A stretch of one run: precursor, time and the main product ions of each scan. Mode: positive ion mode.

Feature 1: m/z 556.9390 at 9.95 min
313.3174/16
314.2771/7
525.0166/84
526.0449/96
527.0502/29
529.0417/10
537.2213/45
538.1594/14
539.0478/56
540.0464/23
541.0070/6
555.2264/100

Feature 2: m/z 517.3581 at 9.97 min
317.2109/100
318.2148/22
329.1287/7
371.2254/28
372.2296/8
419.5044/6
423.0222/10
425.0833/8
435.1476/7
439.1244/15
473.3023/16
474.2596/8
494.2734/8
495.8667/10
497.5585/9
499.1451/9
500.1790/11
501.2460/8

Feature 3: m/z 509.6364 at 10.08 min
198.0942/28
254.0683/7
266.1615/7
373.1553/20
374.1436/6
385.1618/40
386.1182/12
397.0759/6
441.1998/100
442.1876/24
453.1956/60
454.1524/16

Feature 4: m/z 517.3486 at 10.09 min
312.9596/19
317.1964/26
335.1908/28
346.9641/21
352.0843/19
371.1487/33
415.2921/55
425.0766/20
471.2045/26
476.1166/26
481.1542/19
487.2451/19
497.2700/37
498.3404/34
499.1947/27
500.2930/100
502.3669/30
509.8033/24

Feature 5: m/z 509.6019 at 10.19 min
198.0996/24
199.2046/5
254.0798/4
266.1132/4
373.1106/30
374.1063/9
385.1193/37
386.1452/7
397.1152/5
441.1575/100
442.1466/31
453.1637/53
454.2231/17

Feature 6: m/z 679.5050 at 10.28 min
453.2015/14
465.2193/29
521.2582/100
522.2092/30
549.1245/14
561.2156/13
585.2592/34
586.2260/19
593.1310/36
605.1613/42
606.2125/14
609.1133/12
611.1625/18
617.2584/26
618.1963/11
623.2095/18
661.2177/56
662.2443/17

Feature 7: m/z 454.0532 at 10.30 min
313.2480/39
314.2494/7
332.9430/5
385.1230/8
393.2344/6
435.4468/5
436.2307/100
437.1519/18

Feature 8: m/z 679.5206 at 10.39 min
453.2414/13
465.1857/14
521.2672/100
522.2473/30
537.1658/7
549.1894/10
561.2540/11
585.2341/20
586.2733/9
587.1956/9
593.2051/38
594.1868/12
605.1909/29
611.2068/11
617.2463/10
623.1473/7
661.2141/51
662.2250/16

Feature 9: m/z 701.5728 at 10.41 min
521.1925/12
531.1924/46
532.2532/9
633.1666/100
634.1675/43
635.1609/6
657.2831/42
658.3037/14
682.3277/8
683.2786/8
684.2374/7

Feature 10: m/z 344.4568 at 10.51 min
102.1049/66
118.0419/4
120.1019/100
121.0573/9
240.2694/11
268.2177/4
300.3356/85
301.3433/16
324.2935/8
326.2525/9

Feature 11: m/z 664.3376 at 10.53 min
334.1978/100
335.2493/30
336.1404/41
351.1790/22
352.2208/23
353.1622/14
354.1476/10
422.2402/61
423.2293/12
449.2221/17
549.2179/76
550.2742/13
551.2422/16
603.4067/20
607.3074/19
644.2549/8
647.3857/9
662.3135/33

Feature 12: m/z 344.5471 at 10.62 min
102.1256/45
120.0843/100
151.0844/5
239.8659/5
240.1862/14
241.2788/6
259.3031/5
266.0541/5
282.2575/7
283.2739/11
300.3347/65
301.2796/21
309.2638/6
324.2147/5
325.3976/8
326.2674/8
327.2734/16
328.1467/5

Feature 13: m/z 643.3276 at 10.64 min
196.1480/19
197.0734/15
227.1327/18
295.1065/13
479.5357/23
517.3835/18
556.1960/18
561.3679/40
565.1970/13
575.2510/14
594.5543/16
599.2114/52
609.1931/13
612.5200/16
623.3122/16
624.4238/100
625.4930/41
626.3296/14

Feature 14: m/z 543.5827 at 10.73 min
242.9878/13
272.0374/100
273.0125/16
393.2892/12
411.2487/6
510.9977/7
525.0447/72
526.1146/22
527.1595/6
527.9745/4

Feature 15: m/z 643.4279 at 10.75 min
517.1967/21
555.1873/55
556.2344/25
556.6812/25
557.2068/37
561.3723/29
562.3430/30
575.1914/39
599.2549/73
600.2377/24
609.2545/100
612.2563/20
624.2100/23
624.5462/23
625.1921/31
625.4127/24
626.3000/44
641.3266/27

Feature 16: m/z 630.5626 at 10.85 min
292.1146/6
318.0621/100
319.0742/15
360.0546/45
361.0542/6
372.0326/16
426.1355/10
550.1698/5

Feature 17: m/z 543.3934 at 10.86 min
243.0314/13
272.0132/100
273.0812/13
375.2805/15
391.3311/8
393.2665/21
409.2677/86
410.2532/25
411.2619/12
497.0918/12
511.0721/11
514.3747/8
524.2657/25
525.0666/68
525.3628/7
526.2804/37
527.0867/13
527.3102/9

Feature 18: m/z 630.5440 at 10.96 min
292.0771/5
318.0373/100
319.0562/20
360.0858/44
361.0369/7
372.1112/13
426.0693/11

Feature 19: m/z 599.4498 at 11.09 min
288.1165/10
387.0764/11
415.1646/19
420.1162/13
429.1700/20
441.3587/10
442.2624/13
455.3703/10
553.3903/11
555.3304/51
562.1652/13
579.4385/11
580.2937/35
581.3717/100
582.3896/45
582.7246/17
583.3630/21
589.2615/11

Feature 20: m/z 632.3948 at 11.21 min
318.0577/93
319.0598/14
372.0632/100
373.0500/18

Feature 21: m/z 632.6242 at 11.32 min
202.0141/5
318.0540/94
319.0705/22
372.0644/100
373.0660/19

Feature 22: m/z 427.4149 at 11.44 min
135.1134/11
147.0417/17
149.0425/12
215.0696/12
257.0918/17
267.1211/12
283.0693/12
285.1764/29
303.1457/24
309.2645/61
310.1564/11
324.2874/13
339.2206/22
381.3857/16
391.1887/18
408.2205/12
409.2404/100
410.3177/29

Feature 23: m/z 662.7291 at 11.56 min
218.0774/8
336.1177/89
337.1316/19
354.1920/9
449.2189/27
450.1959/5
549.2640/100
550.2445/19

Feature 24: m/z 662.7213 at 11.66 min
218.1046/11
336.1300/94
337.1368/18
354.1425/10
449.2061/36
450.2196/6
549.2607/100
550.2487/24

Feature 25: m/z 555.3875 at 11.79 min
172.0852/14
300.0906/14
300.2858/14
340.2433/17
398.3402/26
409.2095/14
457.1028/16
511.1557/40
512.2502/18
512.9901/15
525.0143/52
526.1089/15
526.8943/14
537.1429/16
537.3202/14
538.3932/82
539.0540/100
540.3384/16

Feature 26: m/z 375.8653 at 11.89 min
157.1024/9
159.0807/8
195.0774/12
207.0556/6
209.1193/15
211.0799/6
223.1392/25
234.0780/7
235.1645/7
249.1151/100
250.0946/31
251.1682/73
252.1654/14
263.1130/8
277.1514/12
291.1568/12
293.1848/15
305.1655/11

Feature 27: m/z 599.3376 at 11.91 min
343.0705/25
400.9593/20
415.1489/21
416.1403/28
429.4487/20
467.2509/25
494.2097/28
512.1970/30
537.1642/39
553.3238/31
555.2455/100
564.3253/24
579.1982/28
580.0549/32
580.4297/29
581.3074/48
582.3486/48
583.1339/27

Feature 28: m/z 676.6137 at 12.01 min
218.0649/11
232.0957/5
336.1244/94
337.1300/15
350.1339/45
351.1606/10
354.1487/8
368.2117/5
449.2458/16
463.2359/28
464.2679/8
549.2677/33
550.2372/10
563.2599/100
564.2075/23
565.3073/6

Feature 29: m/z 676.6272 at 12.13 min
218.0762/11
232.1515/9
336.1349/88
337.1132/17
350.1843/52
351.1117/7
354.1306/11
449.1837/15
463.2278/25
464.1915/5
481.2014/4
549.2827/31
550.2494/10
563.2354/100
564.2761/24

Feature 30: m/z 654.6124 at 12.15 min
196.0957/73
210.1233/100
211.0575/11
214.1024/37
228.1322/16
314.1533/10
441.2410/27
483.1482/13
527.2671/18
541.2280/23
542.2595/20
611.2200/13
626.2656/13
627.3677/12
635.2747/11
636.1680/9
636.5710/21
637.5988/11

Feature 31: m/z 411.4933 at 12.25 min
241.2363/5
249.0962/5
251.1315/9
267.1136/5
269.1660/12
284.2457/5
285.1550/6
309.2054/6
341.2589/5
351.2260/6
365.2839/5
375.2730/17
376.2779/5
382.2797/7
392.2414/10
392.8863/6
393.2782/100
394.2192/18

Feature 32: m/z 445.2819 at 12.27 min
187.1458/5
193.0294/6
257.1658/19
261.1533/5
285.1799/16
286.1382/8
301.1077/5
303.1390/11
317.2162/7
357.1782/6
381.2680/7
383.2961/11
385.3372/13
391.2321/6
409.2887/23
410.2952/7
427.2798/100
428.2914/26

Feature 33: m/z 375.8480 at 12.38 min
157.0837/15
171.0871/6
183.1458/6
195.1118/17
209.0909/14
223.1019/23
224.1323/5
235.1541/7
249.1132/100
250.1271/25
251.1294/77
252.1369/23
253.0995/6
263.1006/11
277.1745/7
291.1512/11
293.1973/19
297.2209/6

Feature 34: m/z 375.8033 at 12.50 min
157.0202/26
171.0989/12
197.1080/13
199.1718/13
209.1596/18
211.1089/19
223.0782/28
235.1564/34
249.1112/100
250.0914/32
251.1236/91
263.0972/12
277.1302/29
283.1893/18
291.1969/23
293.2244/41
305.1217/11
307.2481/14

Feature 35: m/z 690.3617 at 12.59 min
218.0540/4
232.1157/17
336.1404/46
337.1603/12
350.1450/100
351.1913/16
368.1688/11
463.2207/29
464.2753/5
477.2556/13
549.4783/9
563.2722/89
564.2427/17
577.2762/60
578.2665/12
688.2943/37

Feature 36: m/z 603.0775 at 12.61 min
303.1454/6
377.2014/5
473.2997/18
474.1830/6
475.2381/15
476.2987/4
539.1401/6
565.2687/100
566.2634/61
567.2921/40
568.2167/5
583.2448/94
584.2628/45
585.3618/28
586.3492/5
586.9764/4
590.0530/4
601.2343/33

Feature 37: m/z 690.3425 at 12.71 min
218.0900/7
232.1254/16
250.1042/6
336.1614/41
337.1913/7
350.1859/95
351.1547/15
368.1653/8
463.2552/21
477.3227/14
549.4865/17
550.4626/8
563.2662/77
564.2546/17
565.2662/9
577.3244/43
578.3140/9
688.2813/100

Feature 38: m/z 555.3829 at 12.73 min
298.3219/10
371.1930/21
467.2649/17
508.3269/12
509.0641/10
510.2941/13
511.1995/43
512.2845/12
517.4451/9
525.0193/38
526.0229/37
536.0838/14
537.2188/28
537.3748/13
538.2666/18
538.4830/32
539.0443/100
539.4264/11

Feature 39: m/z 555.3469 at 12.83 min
298.1794/9
371.0934/38
372.0338/13
419.1648/12
468.2281/13
493.2584/10
511.2314/35
513.0902/10
517.3379/36
524.9752/28
526.0066/20
535.1412/18
535.4360/15
536.6100/11
537.3461/20
538.4008/40
539.0303/100
539.4243/10

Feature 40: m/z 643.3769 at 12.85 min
196.0943/91
197.1303/53
377.2678/49
427.3022/49
428.2966/52
449.3528/43
537.2164/50
556.2151/100
581.2371/48
597.3142/75
599.2408/100
609.2431/48
623.4000/47
624.3167/89
625.4177/88
626.2899/77
639.3024/50
641.3210/86

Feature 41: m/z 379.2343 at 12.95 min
145.0987/26
157.1070/16
159.0817/17
185.1207/20
199.1497/28
213.1196/17
239.1876/16
253.1796/100
254.1665/14
255.1736/16
267.1583/17
281.1747/15
283.1422/17
293.2089/20
295.1920/84
309.2200/84
310.2102/16
323.2556/18

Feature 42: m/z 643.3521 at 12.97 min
196.0587/27
367.3667/17
377.3018/44
411.2986/22
428.2683/16
528.2865/16
537.2221/42
556.3285/48
557.2532/20
559.4322/17
567.3364/76
568.2528/24
599.2518/75
606.2341/18
624.1014/26
624.3868/19
625.3502/100
626.3503/32

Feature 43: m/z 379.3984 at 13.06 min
145.1122/34
159.0916/22
171.0457/11
199.1346/20
201.1519/12
211.1325/12
213.1347/18
215.1473/12
239.1740/24
253.1571/100
254.1622/12
255.1592/20
267.1680/23
283.2323/26
295.1635/84
296.1749/19
309.1886/70
323.2700/13

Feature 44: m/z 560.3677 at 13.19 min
239.1186/12
267.1536/9
348.2125/10
381.2777/18
383.2725/29
391.3247/27
392.2953/12
393.2728/23
399.3257/10
401.2896/23
409.2626/37
410.3096/13
427.2716/100
428.3159/23
516.2587/15
518.2283/9
542.2402/76
543.2395/21

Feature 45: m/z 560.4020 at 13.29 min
239.0906/7
257.1537/7
285.1183/8
348.2917/6
349.2428/8
381.2876/24
383.2229/9
391.3010/22
392.3522/8
393.2830/15
399.2619/6
401.2427/22
409.2454/31
427.2749/100
428.3203/14
516.2141/11
542.3270/62
543.3074/24

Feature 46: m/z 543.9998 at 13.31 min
239.1418/14
241.1226/13
267.1343/12
269.2056/30
287.1368/17
365.2717/30
375.2152/17
381.1797/11
391.2587/54
392.2670/19
393.2785/97
394.2843/28
409.2496/100
410.2478/45
411.2770/81
412.2657/23
418.1993/14
525.1401/13

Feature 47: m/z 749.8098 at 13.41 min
621.2368/100
622.2183/36
713.2949/30
714.3445/19
731.3297/45
732.2949/17

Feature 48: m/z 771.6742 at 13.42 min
372.9915/15
611.3170/7
643.2292/11
644.2051/5
645.2307/18
646.1553/5
687.3094/12
735.3044/84
736.2718/55
737.2433/33
753.3147/100
754.2958/39
755.2765/27

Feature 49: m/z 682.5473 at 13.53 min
304.0323/100
305.0219/13
379.2615/19
380.2842/6
665.2684/5

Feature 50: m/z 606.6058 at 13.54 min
171.0956/5
210.0380/14
228.0380/100
229.0319/11
253.1492/19
309.1786/8
341.2804/6
378.9035/7
379.3160/63
380.2791/9
393.2378/5
411.2692/5
427.3127/8
427.7630/4
445.3318/6
586.8062/5
588.2464/7
589.3945/7

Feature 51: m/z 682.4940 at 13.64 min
304.0428/100
305.1048/13
377.2890/11
379.2799/36
380.3018/7
597.1508/5
599.2445/24
645.3525/4
664.4832/5
664.7584/5
665.2940/28
666.2338/12

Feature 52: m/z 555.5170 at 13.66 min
221.0709/15
222.1342/23
298.2188/14
378.2130/80
423.1508/14
468.2482/16
497.0482/15
509.1484/17
511.1997/38
519.2993/20
520.4916/20
525.0474/40
526.0677/35
536.3557/26
537.1921/26
537.4333/26
538.2898/19
539.0345/100

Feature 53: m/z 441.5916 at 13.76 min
135.0671/44
147.1490/26
149.1552/39
173.0808/27
175.1435/26
187.1059/42
231.0709/52
233.1576/88
235.1100/100
259.1360/37
285.1873/82
287.2227/63
297.1989/26
405.3676/45
422.3567/41
423.3113/90
424.4215/49
425.1780/44

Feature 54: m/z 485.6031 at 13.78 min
193.1989/30
255.1307/38
283.1672/35
315.2112/100
329.2115/44
367.2735/34
415.4601/35
441.3976/36
455.4289/30
456.0847/35
462.9594/31
463.5219/33
466.2298/56
467.2870/51
468.3617/33
469.2996/33
470.0532/42
473.7419/48

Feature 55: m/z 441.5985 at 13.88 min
189.0893/21
213.0942/21
269.0629/22
315.2314/23
327.2891/18
357.0717/40
365.1912/18
368.4550/38
383.2578/18
385.1881/17
389.1635/17
396.2480/31
405.3227/44
413.3461/19
422.3283/48
423.3313/100
424.4138/39
425.2641/27

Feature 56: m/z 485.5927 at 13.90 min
228.1883/36
255.1950/56
256.2625/31
257.2257/30
283.2643/28
284.2825/23
305.0694/35
315.1605/100
367.3501/34
409.2372/32
439.2420/45
440.2343/30
441.2661/39
465.2832/31
466.2973/57
467.0939/40
467.3243/20
476.7634/18

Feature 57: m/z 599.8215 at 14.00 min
282.2709/6
564.4724/10
565.5763/6
580.5443/4
582.5074/100
583.4881/35

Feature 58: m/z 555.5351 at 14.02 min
205.0745/20
235.0487/16
313.0879/16
359.1334/17
409.3067/17
429.2616/21
496.1089/18
511.2286/56
518.4070/19
522.3011/25
525.0169/42
525.9464/44
536.2985/17
537.1780/31
537.4695/19
538.5074/48
539.0064/100
539.3695/17

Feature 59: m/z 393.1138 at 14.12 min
113.0184/5
148.9828/100
150.0125/12
167.0259/17
260.0171/5
260.3118/6
260.7981/18
267.1521/10
268.1021/4
278.9815/44
279.9807/10
281.1289/19
375.2660/24
376.2186/5

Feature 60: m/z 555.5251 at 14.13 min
257.1315/13
261.0057/26
300.2640/19
327.0591/16
342.1782/15
371.1694/17
377.0276/19
499.3776/19
509.3466/16
511.1696/100
525.0857/47
536.4553/16
537.0757/14
537.3483/27
538.4651/61
538.6357/19
538.9893/96
539.3782/18

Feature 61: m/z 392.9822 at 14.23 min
113.1353/8
149.0208/100
150.0208/12
167.0086/24
239.0787/6
259.7286/6
260.1559/8
261.0612/13
267.1553/8
268.1571/7
279.0180/37
280.0084/9
281.1742/9
289.1440/9
291.1448/8
309.2187/11
323.1541/8
375.2804/24

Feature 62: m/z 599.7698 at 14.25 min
282.2745/4
285.0662/12
379.2262/5
449.1817/7
543.3821/7
553.8361/6
555.1167/7
555.3496/11
556.1749/7
562.3857/6
563.4124/6
564.6118/5
580.1994/7
581.3464/8
582.4992/100
583.4617/20
583.5851/5

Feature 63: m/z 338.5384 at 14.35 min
109.1393/6
121.1319/7
135.1147/10
149.1318/12
153.1487/5
163.1372/10
170.1176/6
177.1386/12
191.1083/7
198.1153/6
205.1948/5
233.2500/5
240.1986/6
247.2946/5
303.2671/99
304.3004/13
321.3143/100
322.2753/19

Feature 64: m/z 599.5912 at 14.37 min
271.1945/9
285.0370/14
301.2669/13
313.2114/18
329.1436/17
347.2117/11
371.2048/100
372.2466/8
415.2098/11
511.2487/10
537.3030/10
541.1244/11
555.1640/43
565.3749/8
580.4008/19
582.3436/29
582.5724/49
583.5804/9

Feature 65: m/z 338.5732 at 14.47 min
121.0837/7
125.1354/8
135.1030/11
149.1285/11
156.0678/6
163.1919/12
177.1090/7
179.1311/6
191.1496/11
212.1377/9
219.2482/6
247.1848/6
254.2855/6
282.3181/8
303.2732/98
304.2903/13
321.2646/100
322.2587/12

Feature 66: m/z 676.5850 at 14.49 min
218.0801/12
232.0841/7
336.1576/87
337.1494/13
350.1494/44
351.1194/7
354.0885/6
368.1432/9
449.1977/12
463.2355/35
549.2382/43
550.2421/15
563.2418/100
564.2930/20
565.3395/9
567.3002/5
641.0962/9
659.6232/5

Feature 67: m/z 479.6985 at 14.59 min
197.0829/100
198.1872/14
209.0538/20
239.0044/16
296.2237/14
311.1008/12
322.2901/14
355.1172/35
410.2649/15
419.3249/19
433.3556/17
434.3026/12
435.3063/20
448.2845/17
449.4504/13
460.3074/17
461.2678/34
462.4094/28

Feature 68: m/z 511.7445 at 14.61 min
255.0532/20
256.2516/63
283.1295/72
311.2176/14
327.2091/26
337.1155/14
343.1411/16
355.0912/17
377.2234/31
378.2379/23
384.6940/13
442.1043/14
465.1852/23
466.2634/12
467.2066/38
492.4876/14
494.3587/20
495.1223/100

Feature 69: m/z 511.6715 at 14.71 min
197.1307/15
213.0632/11
255.1032/100
256.2402/35
283.2153/30
292.3344/8
303.0222/7
311.3657/8
343.1072/11
371.0982/7
377.2703/20
385.1895/7
465.2194/11
466.4454/6
467.1726/14
492.3452/11
493.1697/6
495.1069/56

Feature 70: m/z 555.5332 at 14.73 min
153.9599/21
283.1205/23
283.2732/16
313.1009/20
371.1920/25
385.1456/18
429.1948/19
509.4436/31
511.2109/81
536.0144/36
536.4177/100
537.3571/42
538.2305/25
539.0596/53
550.5676/24
551.2904/42
551.6388/31
553.3600/25

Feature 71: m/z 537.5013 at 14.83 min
197.0552/20
213.0394/6
255.0637/100
281.1383/4
335.1418/13
371.1365/4
459.8560/5
491.3825/7
493.2855/6
517.6917/6

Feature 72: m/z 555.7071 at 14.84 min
283.2526/27
286.1737/25
303.1708/23
327.1566/22
357.1602/60
371.0957/32
386.1655/30
387.8017/28
483.2480/24
509.2711/41
511.2047/100
525.0748/37
526.1079/38
536.4515/23
537.2778/60
538.3086/52
539.0309/86
539.2737/21

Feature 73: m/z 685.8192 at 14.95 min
196.1032/10
261.0218/8
354.3030/9
498.2720/8
528.2561/7
599.2878/40
600.2218/14
639.8979/9
640.2904/100
641.3817/38
651.4324/8
666.3708/20
666.6626/29
667.5497/14
668.3472/8
668.8275/10
669.3299/7
683.5035/16

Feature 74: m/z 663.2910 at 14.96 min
336.1443/22
337.1497/5
449.2989/11
495.2522/34
496.2369/20
549.2941/27
550.2802/8
551.2711/100
552.2717/32
607.3072/99
608.2915/25

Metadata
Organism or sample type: Fungi
Acquired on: amaZon X
Preparation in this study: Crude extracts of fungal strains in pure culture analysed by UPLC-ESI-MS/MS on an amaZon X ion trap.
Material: crude extract of pure fungal culture
Setting: root endosphere isolate
Method: UPLC-ESI-MS/MS, amaZon X
Data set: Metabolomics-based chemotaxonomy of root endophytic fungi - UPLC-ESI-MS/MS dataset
